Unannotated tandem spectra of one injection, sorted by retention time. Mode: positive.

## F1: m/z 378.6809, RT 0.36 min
BEGIN PEAKS
m/z: 83.061 | I: 64
m/z: 110.072 | I: 1000
m/z: 111.075 | I: 82
m/z: 152.082 | I: 137
m/z: 179.093 | I: 79
m/z: 197.104 | I: 102
m/z: 207.089 | I: 62
m/z: 208.074 | I: 63
m/z: 225.099 | I: 177
m/z: 277.141 | I: 64
END PEAKS

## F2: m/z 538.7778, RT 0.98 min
BEGIN PEAKS
m/z: 70.066 | I: 221
m/z: 127.087 | I: 964
m/z: 129.102 | I: 192
m/z: 155.082 | I: 1000
m/z: 226.119 | I: 360
m/z: 244.130 | I: 396
m/z: 283.141 | I: 135
m/z: 340.162 | I: 134
m/z: 461.740 | I: 235
m/z: 462.243 | I: 146
END PEAKS

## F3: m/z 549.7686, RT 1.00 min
BEGIN PEAKS
m/z: 70.066 | I: 210
m/z: 127.087 | I: 908
m/z: 147.077 | I: 186
m/z: 155.082 | I: 1000
m/z: 244.130 | I: 554
m/z: 252.136 | I: 123
m/z: 398.205 | I: 128
m/z: 472.729 | I: 144
m/z: 476.731 | I: 95
m/z: 549.769 | I: 613
END PEAKS

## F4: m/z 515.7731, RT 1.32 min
BEGIN PEAKS
m/z: 131.083 | I: 150
m/z: 244.130 | I: 128
m/z: 266.113 | I: 84
m/z: 315.181 | I: 93
m/z: 403.216 | I: 122
m/z: 420.183 | I: 90
m/z: 451.745 | I: 94
m/z: 507.262 | I: 152
m/z: 507.766 | I: 87
m/z: 515.774 | I: 1000
END PEAKS

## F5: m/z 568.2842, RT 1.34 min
BEGIN PEAKS
m/z: 70.066 | I: 192
m/z: 127.087 | I: 1000
m/z: 155.082 | I: 524
m/z: 226.120 | I: 253
m/z: 244.130 | I: 422
m/z: 252.139 | I: 127
m/z: 491.252 | I: 138
m/z: 539.772 | I: 191
m/z: 540.274 | I: 181
m/z: 568.280 | I: 125
END PEAKS

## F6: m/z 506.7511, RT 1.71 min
BEGIN PEAKS
m/z: 70.065 | I: 79
m/z: 127.088 | I: 356
m/z: 155.082 | I: 247
m/z: 244.130 | I: 195
m/z: 442.722 | I: 298
m/z: 443.224 | I: 200
m/z: 484.239 | I: 109
m/z: 484.741 | I: 87
m/z: 498.237 | I: 99
m/z: 506.750 | I: 1000
END PEAKS

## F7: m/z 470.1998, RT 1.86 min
BEGIN PEAKS
m/z: 70.067 | I: 182
m/z: 127.088 | I: 218
m/z: 288.116 | I: 670
m/z: 332.134 | I: 212
m/z: 403.164 | I: 375
m/z: 444.680 | I: 487
m/z: 458.675 | I: 373
m/z: 459.180 | I: 299
m/z: 467.691 | I: 292
m/z: 470.198 | I: 1000
END PEAKS

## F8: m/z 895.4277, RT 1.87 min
BEGIN PEAKS
m/z: 155.084 | I: 63
m/z: 244.130 | I: 100
m/z: 380.194 | I: 54
m/z: 565.273 | I: 111
m/z: 634.295 | I: 71
m/z: 635.286 | I: 64
m/z: 652.307 | I: 209
m/z: 653.305 | I: 61
m/z: 741.351 | I: 65
m/z: 895.427 | I: 1000
END PEAKS

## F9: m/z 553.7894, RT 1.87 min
BEGIN PEAKS
m/z: 84.045 | I: 85
m/z: 147.077 | I: 226
m/z: 244.129 | I: 843
m/z: 245.135 | I: 147
m/z: 341.183 | I: 1000
m/z: 342.185 | I: 230
m/z: 383.703 | I: 104
m/z: 453.258 | I: 148
m/z: 510.278 | I: 104
m/z: 527.307 | I: 108
END PEAKS

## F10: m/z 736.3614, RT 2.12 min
BEGIN PEAKS
m/z: 110.072 | I: 128
m/z: 197.104 | I: 134
m/z: 214.131 | I: 109
m/z: 258.110 | I: 87
m/z: 585.299 | I: 89
m/z: 599.298 | I: 92
m/z: 663.325 | I: 112
m/z: 663.825 | I: 92
m/z: 727.850 | I: 104
m/z: 736.361 | I: 1000
END PEAKS

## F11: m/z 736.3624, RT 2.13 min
BEGIN PEAKS
m/z: 110.072 | I: 169
m/z: 197.104 | I: 139
m/z: 214.131 | I: 108
m/z: 257.126 | I: 107
m/z: 585.300 | I: 98
m/z: 599.299 | I: 105
m/z: 663.328 | I: 127
m/z: 663.829 | I: 100
m/z: 727.852 | I: 138
m/z: 736.362 | I: 1000
END PEAKS

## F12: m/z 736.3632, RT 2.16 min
BEGIN PEAKS
m/z: 110.072 | I: 175
m/z: 197.105 | I: 128
m/z: 214.131 | I: 116
m/z: 257.126 | I: 112
m/z: 585.301 | I: 111
m/z: 599.297 | I: 104
m/z: 663.328 | I: 134
m/z: 663.828 | I: 112
m/z: 727.851 | I: 131
m/z: 736.362 | I: 1000
END PEAKS

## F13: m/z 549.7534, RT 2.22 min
BEGIN PEAKS
m/z: 70.066 | I: 196
m/z: 127.088 | I: 760
m/z: 147.077 | I: 319
m/z: 155.083 | I: 854
m/z: 156.086 | I: 81
m/z: 227.105 | I: 86
m/z: 244.131 | I: 1000
m/z: 245.133 | I: 134
m/z: 252.136 | I: 168
m/z: 472.715 | I: 117
END PEAKS

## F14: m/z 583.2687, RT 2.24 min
BEGIN PEAKS
m/z: 70.066 | I: 80
m/z: 127.087 | I: 334
m/z: 130.051 | I: 84
m/z: 147.077 | I: 295
m/z: 155.083 | I: 310
m/z: 226.122 | I: 110
m/z: 227.104 | I: 139
m/z: 244.131 | I: 1000
m/z: 245.134 | I: 129
m/z: 324.123 | I: 96
END PEAKS

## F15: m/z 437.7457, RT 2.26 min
BEGIN PEAKS
m/z: 70.066 | I: 283
m/z: 126.056 | I: 211
m/z: 127.088 | I: 1000
m/z: 129.103 | I: 424
m/z: 147.078 | I: 165
m/z: 155.083 | I: 863
m/z: 186.125 | I: 327
m/z: 244.131 | I: 696
m/z: 283.179 | I: 520
m/z: 380.232 | I: 561
END PEAKS

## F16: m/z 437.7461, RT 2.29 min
BEGIN PEAKS
m/z: 70.066 | I: 323
m/z: 126.056 | I: 206
m/z: 127.088 | I: 1000
m/z: 129.104 | I: 474
m/z: 147.078 | I: 187
m/z: 155.083 | I: 783
m/z: 186.126 | I: 350
m/z: 244.132 | I: 708
m/z: 283.179 | I: 548
m/z: 380.232 | I: 505
END PEAKS

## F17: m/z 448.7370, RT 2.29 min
BEGIN PEAKS
m/z: 70.067 | I: 205
m/z: 127.088 | I: 1000
m/z: 128.090 | I: 84
m/z: 155.083 | I: 810
m/z: 156.086 | I: 84
m/z: 244.132 | I: 130
m/z: 323.171 | I: 86
m/z: 388.198 | I: 244
m/z: 389.189 | I: 110
m/z: 420.225 | I: 179
END PEAKS

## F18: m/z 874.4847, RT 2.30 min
BEGIN PEAKS
m/z: 155.083 | I: 112
m/z: 252.137 | I: 90
m/z: 349.190 | I: 72
m/z: 380.233 | I: 107
m/z: 477.287 | I: 166
m/z: 623.356 | I: 84
m/z: 631.361 | I: 123
m/z: 720.409 | I: 145
m/z: 721.412 | I: 58
m/z: 874.483 | I: 1000
END PEAKS

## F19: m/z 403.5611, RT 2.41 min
BEGIN PEAKS
m/z: 70.067 | I: 509
m/z: 110.073 | I: 1000
m/z: 129.104 | I: 759
m/z: 167.121 | I: 310
m/z: 186.126 | I: 444
m/z: 231.147 | I: 447
m/z: 245.116 | I: 498
m/z: 277.143 | I: 249
m/z: 282.160 | I: 821
m/z: 283.179 | I: 391
END PEAKS

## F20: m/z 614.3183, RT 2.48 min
BEGIN PEAKS
m/z: 105.068 | I: 316
m/z: 127.089 | I: 302
m/z: 129.105 | I: 242
m/z: 155.084 | I: 342
m/z: 216.101 | I: 546
m/z: 245.117 | I: 1000
m/z: 273.124 | I: 228
m/z: 283.181 | I: 462
m/z: 527.290 | I: 412
m/z: 614.319 | I: 419
END PEAKS

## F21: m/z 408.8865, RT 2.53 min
BEGIN PEAKS
m/z: 70.067 | I: 715
m/z: 110.074 | I: 1000
m/z: 115.089 | I: 397
m/z: 127.089 | I: 913
m/z: 155.085 | I: 295
m/z: 185.107 | I: 308
m/z: 213.128 | I: 874
m/z: 226.123 | I: 324
m/z: 254.166 | I: 567
m/z: 335.153 | I: 265
END PEAKS

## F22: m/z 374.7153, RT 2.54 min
BEGIN PEAKS
m/z: 70.067 | I: 539
m/z: 127.089 | I: 775
m/z: 147.079 | I: 270
m/z: 155.085 | I: 199
m/z: 185.107 | I: 733
m/z: 195.117 | I: 572
m/z: 237.138 | I: 237
m/z: 244.133 | I: 1000
m/z: 254.166 | I: 784
m/z: 341.188 | I: 714
END PEAKS

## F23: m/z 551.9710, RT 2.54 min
BEGIN PEAKS
m/z: 70.067 | I: 270
m/z: 129.105 | I: 515
m/z: 147.079 | I: 195
m/z: 157.100 | I: 1000
m/z: 185.096 | I: 295
m/z: 186.127 | I: 285
m/z: 226.123 | I: 306
m/z: 244.134 | I: 776
m/z: 283.182 | I: 229
m/z: 468.265 | I: 211
END PEAKS

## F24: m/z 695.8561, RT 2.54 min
BEGIN PEAKS
m/z: 147.079 | I: 207
m/z: 157.101 | I: 54
m/z: 185.095 | I: 59
m/z: 244.134 | I: 1000
m/z: 245.138 | I: 125
m/z: 271.157 | I: 105
m/z: 331.167 | I: 223
m/z: 496.272 | I: 69
m/z: 553.292 | I: 96
m/z: 695.857 | I: 92
END PEAKS

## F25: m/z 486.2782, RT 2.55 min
BEGIN PEAKS
m/z: 70.067 | I: 242
m/z: 126.058 | I: 276
m/z: 127.089 | I: 954
m/z: 129.105 | I: 267
m/z: 155.085 | I: 1000
m/z: 186.128 | I: 215
m/z: 195.117 | I: 215
m/z: 244.134 | I: 521
m/z: 283.183 | I: 489
m/z: 380.237 | I: 601
END PEAKS

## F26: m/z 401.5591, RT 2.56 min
BEGIN PEAKS
m/z: 70.067 | I: 811
m/z: 112.090 | I: 296
m/z: 115.089 | I: 327
m/z: 127.089 | I: 908
m/z: 185.107 | I: 1000
m/z: 195.117 | I: 681
m/z: 203.107 | I: 506
m/z: 226.124 | I: 267
m/z: 237.140 | I: 256
m/z: 254.167 | I: 697
END PEAKS

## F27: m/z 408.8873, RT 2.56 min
BEGIN PEAKS
m/z: 70.067 | I: 685
m/z: 110.074 | I: 1000
m/z: 115.089 | I: 377
m/z: 127.090 | I: 919
m/z: 155.085 | I: 381
m/z: 185.107 | I: 310
m/z: 213.128 | I: 864
m/z: 226.124 | I: 298
m/z: 254.166 | I: 542
m/z: 335.153 | I: 244
END PEAKS

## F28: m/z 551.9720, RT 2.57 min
BEGIN PEAKS
m/z: 70.067 | I: 336
m/z: 127.090 | I: 293
m/z: 129.105 | I: 645
m/z: 155.085 | I: 351
m/z: 157.101 | I: 1000
m/z: 185.096 | I: 307
m/z: 186.128 | I: 356
m/z: 226.124 | I: 323
m/z: 244.135 | I: 743
m/z: 283.182 | I: 264
END PEAKS

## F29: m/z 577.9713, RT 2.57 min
BEGIN PEAKS
m/z: 70.067 | I: 244
m/z: 110.074 | I: 213
m/z: 126.058 | I: 171
m/z: 127.089 | I: 1000
m/z: 129.105 | I: 153
m/z: 155.085 | I: 715
m/z: 226.124 | I: 272
m/z: 244.135 | I: 147
m/z: 390.219 | I: 167
m/z: 487.273 | I: 170
END PEAKS

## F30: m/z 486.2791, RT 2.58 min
BEGIN PEAKS
m/z: 70.067 | I: 280
m/z: 126.058 | I: 290
m/z: 127.090 | I: 960
m/z: 129.105 | I: 306
m/z: 155.085 | I: 1000
m/z: 186.128 | I: 236
m/z: 195.117 | I: 221
m/z: 244.135 | I: 543
m/z: 283.183 | I: 507
m/z: 380.237 | I: 608
END PEAKS

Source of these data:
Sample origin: Homo sapiens
MS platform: maXis
Preparation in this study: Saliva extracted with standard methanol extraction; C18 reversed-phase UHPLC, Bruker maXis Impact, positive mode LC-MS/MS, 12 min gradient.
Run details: time: time point 6; extract: methanol; material: saliva
Dataset: SEED - Saliva Metabolomics
